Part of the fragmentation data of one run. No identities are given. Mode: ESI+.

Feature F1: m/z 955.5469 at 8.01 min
184.0542 1
347.0834 1
390.0241 1
405.1327 1
653.3147 7
654.3203 3
655.3199 1
679.3337 1
705.3459 3
706.3528 1
793.4907 2
794.4914 1
955.5453 100

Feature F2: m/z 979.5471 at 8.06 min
405.1300 2
543.2833 1
544.2805 1
677.3171 7
678.3275 2
679.3255 1
705.3475 7
706.3560 2
707.3490 1
817.4910 1
818.5095 1
819.4982 1
976.6125 1
977.5784 2
979.5457 100

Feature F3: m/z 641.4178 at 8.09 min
107.0539 1
121.0711 1
135.0871 1
145.0744 1
169.0804 1
184.0518 1
262.2369 8
264.2510 8
265.2567 1
280.2481 6
287.1095 1
299.1472 1
309.2024 1
324.1942 3
325.2017 6
326.2047 1
327.2136 1
338.1750 8
339.1793 3
341.1977 2
355.1751 2
357.1955 9
500.4767 11
501.4797 2
502.4963 8
503.4962 1
518.4899 9
519.4957 3
520.5048 10
521.5118 1
534.1613 2
535.1622 2
627.5204 1
638.4084 6
639.4039 7
641.4181 100

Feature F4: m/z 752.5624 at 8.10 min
95.0504 4
117.0392 5
119.0551 5
121.0705 8
133.0727 5
135.0896 7
137.0697 5
161.1088 4
171.0911 5
184.0512 46
185.0532 8
199.1271 5
203.1584 14
269.2091 8
270.2132 4
280.2498 5
294.3009 14
307.2899 11
308.2887 4
330.2675 5
361.2632 100
362.2683 26
363.2747 4
392.2838 27
393.2823 6
397.2328 15
398.2449 4
466.3202 4
565.4810 9
611.5432 10
612.5516 5
695.5009 4
696.5061 5
749.5045 4
750.4956 6
750.5989 6

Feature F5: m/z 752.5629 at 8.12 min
91.0175 4
93.0341 4
117.0383 4
119.0538 6
121.0705 5
124.9724 4
133.0733 6
135.0871 7
159.0906 3
173.1058 3
175.1244 3
184.0514 29
185.0524 5
185.1114 5
203.1599 15
204.1579 5
294.2975 8
295.3125 4
307.2857 14
347.1720 4
361.2628 100
362.2673 25
363.2683 4
392.2812 21
393.2909 6
451.2479 5
565.4819 4
567.5005 6
611.5396 6
612.5419 6
613.5632 3
626.5259 3
695.5142 3
749.4965 3
750.5962 8
752.5671 4

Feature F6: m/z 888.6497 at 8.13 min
86.0616 4
104.0743 53
113.1008 5
184.0501 40
185.0557 3
207.9796 5
264.2533 5
305.9667 9
350.0321 6
368.0418 10
369.0405 3
375.2858 4
464.3381 3
482.3533 38
483.3612 6
484.3641 4
502.4945 7
503.5052 4
510.3882 29
511.3853 8
518.4929 10
519.4943 5
520.5054 28
521.5059 8
522.5054 4
544.3095 5
562.3287 3
587.5509 4
701.6110 16
702.6124 9
759.5386 3
800.5869 4
870.6194 9
871.6331 4
886.6196 7
888.6519 100

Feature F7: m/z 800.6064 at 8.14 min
86.0620 1
104.0749 10
105.0801 1
124.9709 3
132.0732 4
178.0826 1
184.0508 100
185.0544 9
186.0553 2
191.9835 1
361.2677 1
797.4606 1
797.6247 4
798.6401 5
800.6082 55

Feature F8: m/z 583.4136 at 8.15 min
84.9922 44
105.0365 43
119.0554 78
121.0714 63
133.0724 55
135.0898 50
143.0580 60
145.0737 96
147.0898 54
157.0747 100
158.0809 36
159.0917 48
165.0665 41
169.0777 54
171.0914 97
173.1090 92
183.0933 64
185.1108 51
194.0862 31
195.0961 31
197.1088 37
199.1274 43
207.0968 54
209.1123 65
211.1276 33
221.1170 60
223.1279 44
235.1286 36
237.1453 32
247.1302 43
261.1479 32
263.1621 33
265.1780 47
275.1646 51
283.1921 62
297.1961 38

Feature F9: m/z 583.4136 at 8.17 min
105.0373 53
107.0536 41
119.0548 85
121.0701 41
131.0579 43
133.0732 61
143.0582 85
145.0741 91
147.0896 50
157.0749 100
158.0814 45
159.0912 67
169.0764 47
170.0840 32
171.0927 79
173.1084 93
181.0781 31
183.0941 53
185.1097 60
191.1214 40
193.0788 33
194.0868 33
195.0943 44
197.1113 55
199.1268 67
207.0963 32
209.1122 92
211.1252 34
217.1382 33
221.1133 50
223.1288 58
235.1303 45
247.1302 43
261.1461 38
275.1645 53
283.1910 32

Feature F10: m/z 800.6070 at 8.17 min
104.0746 10
124.9714 2
132.0736 6
184.0504 100
185.0553 9
186.0551 2
333.2332 4
361.2629 2
796.6240 1
797.5224 1
797.6336 4
798.6355 5
800.6083 63

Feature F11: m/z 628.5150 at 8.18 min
84.9933 6
95.0507 4
109.0691 6
144.0745 6
145.0232 16
151.1227 9
169.1356 7
204.1004 6
239.2171 4
295.1751 4
325.2042 4
339.1772 3
372.2663 4
481.2002 5
482.2078 11
483.2123 5
497.2121 4
511.2334 38
512.2396 16
513.2396 11
526.1996 4
539.2077 4
540.2065 6
541.2177 11
553.1840 5
556.2331 14
557.2303 6
558.2318 4
571.2584 5
615.2493 9
616.2473 4
625.0440 3
625.4227 13
626.4255 9
626.5090 4
628.5161 100

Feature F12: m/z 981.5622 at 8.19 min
517.2719 1
679.3329 6
680.3337 3
681.3327 1
705.3488 3
706.3530 2
819.5082 1
820.5021 1
981.5623 100

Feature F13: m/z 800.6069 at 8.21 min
104.0748 13
105.0373 3
107.0542 2
119.0546 4
121.0704 4
131.0567 2
132.0727 5
133.0743 4
145.0747 5
147.0910 3
149.1054 3
159.0916 4
161.1080 7
171.0924 4
173.1080 4
175.1248 6
183.0934 3
184.0506 100
185.0551 10
185.1105 4
186.0566 3
187.1265 3
199.1231 3
201.1431 6
241.1752 3
259.1926 3
267.1963 4
285.2082 6
333.2311 35
334.2344 7
359.2485 9
361.2673 3
635.4668 3
797.6285 5
798.6367 4
800.6081 68

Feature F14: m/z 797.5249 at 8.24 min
86.0612 1
104.0745 5
124.9701 1
132.0730 3
175.1251 1
184.0509 100
185.0543 6
186.0560 1
333.2324 5
359.2495 1
361.2619 1

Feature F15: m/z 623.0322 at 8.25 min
289.9267 4
331.9424 8
333.9397 4
351.9500 4
353.9478 4
373.9563 4
393.9632 16
413.9705 11
415.9641 10
455.9826 14
457.9767 5
475.9885 14
477.9851 31
540.0034 80
541.0079 8
558.0134 21
559.0195 5
623.0316 100

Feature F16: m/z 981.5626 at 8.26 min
161.1075 1
184.0480 3
224.1168 1
226.9318 1
276.1559 1
283.0059 2
313.1727 1
359.2555 1
386.2664 1
389.1913 1
419.2457 2
478.3214 1
642.4163 2
665.4234 2
666.4241 1
679.3237 5
680.3308 4
687.4827 1
705.2682 2
705.3453 3
819.5030 3
977.6655 2
978.5900 1
978.6499 2
979.6657 3
981.5607 100

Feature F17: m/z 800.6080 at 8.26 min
86.0615 3
104.0743 13
105.0762 1
124.9706 4
132.0737 7
178.0816 1
184.0507 100
185.0539 5
186.0550 2
333.2306 2
797.5182 1
797.6290 5
798.6386 6
800.6078 84

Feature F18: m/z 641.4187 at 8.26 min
119.0554 4
126.0032 4
133.0719 5
149.0703 4
157.0752 4
159.0942 6
165.0696 4
173.0728 4
245.2135 4
262.2377 23
264.2525 23
280.2479 15
283.1956 4
323.1832 4
325.2025 18
338.1732 7
339.1814 7
341.2003 9
355.1796 5
357.1925 10
496.1965 7
497.1854 5
500.4767 43
501.4776 9
502.4923 25
503.4966 4
518.4891 30
519.4896 8
520.5029 31
521.5051 6
535.1766 6
542.1912 4
638.3932 4
639.1865 9
639.3965 9
641.4177 100

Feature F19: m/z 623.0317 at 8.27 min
289.9297 7
331.9423 11
351.9492 8
373.9542 4
393.9638 20
395.9600 4
413.9706 13
415.9640 12
455.9806 18
457.9800 7
475.9895 21
477.9856 36
478.9823 5
540.0036 92
541.0065 11
558.0155 28
623.0318 100

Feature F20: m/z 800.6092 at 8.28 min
86.0613 2
104.0745 16
132.0734 7
133.0740 1
159.0910 1
178.0848 1
184.0508 100
185.0534 13
186.0530 1
333.2341 2
346.2599 1
638.3918 1
797.6252 4
798.5681 1
798.6425 4
800.6075 86

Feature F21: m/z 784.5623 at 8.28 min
97.0676 6
109.0704 6
117.0400 8
119.0554 8
131.0580 6
135.0902 6
138.0621 10
143.0582 8
144.0628 7
161.0716 8
171.0933 6
177.1422 6
184.0509 49
229.1755 6
245.2084 7
255.1947 17
263.2205 16
271.1907 22
272.1943 9
272.2227 11
273.2069 26
280.2494 100
281.2515 26
288.2178 15
289.2007 11
290.2071 6
552.4763 39
553.4822 14
568.4711 14
569.4709 14
570.4839 12
571.4901 9
586.4833 16
587.4899 9
781.4678 88
782.4683 52

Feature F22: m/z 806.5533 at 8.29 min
86.0604 2
104.0754 3
124.9700 2
127.0065 2
139.0103 2
157.0217 5
184.0509 100
185.0183 2
185.0551 7
196.0515 3
201.0152 13
202.0253 6
203.0311 12
312.1055 5
313.1118 2
346.2601 8
347.2643 3
416.3060 11
417.3093 3
430.3183 3
431.3227 2
580.3475 6
608.3824 4
609.3898 4
610.3873 2
638.3872 15
639.3916 6
667.5969 3
668.6091 3
776.5584 2
788.5287 2
789.5288 2
802.6158 5
803.6175 8
804.5491 2
806.5454 41

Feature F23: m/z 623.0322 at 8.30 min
269.9207 4
287.9348 5
289.9308 5
331.9444 10
333.9381 4
351.9504 8
353.9480 6
373.9551 4
393.9619 20
395.9611 4
413.9687 12
415.9662 13
455.9808 13
457.9806 4
475.9897 19
477.9848 39
478.9855 4
540.0040 89
541.0046 10
558.0148 27
559.0159 4
623.0323 100

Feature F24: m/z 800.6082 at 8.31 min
86.0611 3
104.0752 13
105.0783 2
124.9707 2
132.0736 8
178.0847 1
184.0511 100
185.0537 7
186.0542 2
307.2118 3
361.2650 1
385.2642 1
472.3564 1
796.6288 1
797.5427 1
797.6277 5
798.5900 2
798.6393 4
800.6068 92

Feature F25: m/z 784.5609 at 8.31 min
97.0651 4
124.9717 4
131.0567 4
143.0596 6
145.0729 6
146.9534 5
147.0895 4
156.0764 6
157.0727 4
159.0538 3
175.0865 5
184.0505 100
185.0536 5
196.0532 6
201.1421 4
255.1920 8
263.2220 6
271.1888 7
272.2232 5
273.2053 16
280.2473 26
281.2509 7
288.2171 10
289.1985 5
290.2074 6
373.2007 3
467.3305 3
552.4761 5
553.4785 6
568.4716 5
570.4919 10
586.4860 6
723.5399 7
781.4637 20
782.4728 14
782.5922 8

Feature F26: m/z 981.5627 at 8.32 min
117.0404 1
132.0732 2
184.0491 3
199.1287 3
226.9333 2
241.1876 1
305.9717 2
326.2044 1
359.2122 2
453.3285 2
454.1697 2
523.2602 1
533.3338 1
569.2083 2
629.2157 2
653.3318 4
654.3258 3
717.5552 2
731.3663 8
732.3727 2
819.5063 2
840.5087 1
901.5161 1
946.6333 2
977.5831 1
977.6274 1
978.6025 2
979.5533 3
979.6095 3
981.5622 100

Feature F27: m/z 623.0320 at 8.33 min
289.9288 5
331.9437 6
333.9384 4
351.9485 5
373.9568 4
393.9620 18
413.9691 10
415.9647 10
455.9821 13
475.9885 17
477.9840 29
540.0037 86
541.0061 10
558.0140 25
559.0179 4
623.0317 100

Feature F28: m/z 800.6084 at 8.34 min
86.0613 2
104.0743 15
105.0753 1
124.9713 2
132.0737 7
133.0751 1
178.0822 1
184.0508 100
185.0527 10
186.0548 2
544.3624 1
796.6285 2
797.6218 5
798.5366 1
798.6402 6
800.6078 98

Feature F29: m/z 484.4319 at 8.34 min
84.9931 48
85.0651 1
85.9967 2
95.0531 2
97.0677 2
99.0828 2
110.0647 1
123.0907 2
144.0751 5
147.0881 2
154.1004 1
179.1156 2
184.0540 1
277.2039 1
305.3086 2
323.3126 3
324.3191 2
377.3110 2
425.3535 13
426.3609 4
442.2684 1
481.2431 2
481.5452 2
482.3283 2
484.4310 100

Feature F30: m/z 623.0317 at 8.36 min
269.9219 5
289.9284 7
331.9435 9
333.9399 4
351.9499 9
353.9464 4
373.9557 5
393.9612 17
395.9560 4
413.9704 11
415.9645 12
455.9817 19
457.9779 5
475.9893 19
477.9843 32
478.9846 4
540.0038 82
541.0041 11
558.0147 25
623.0316 100

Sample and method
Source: Sarcophyton glaucum
MS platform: maXis
Material: soft coral tissue, dried
Extract: dichloromethane-methanol (1:1)
Method: C18 reverse phase, ESI positive, maXis
Genotype: clade D
Latitude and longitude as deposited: 7.08 N, 134.26 E
Dataset: Sarcophyton coral samples from Palau
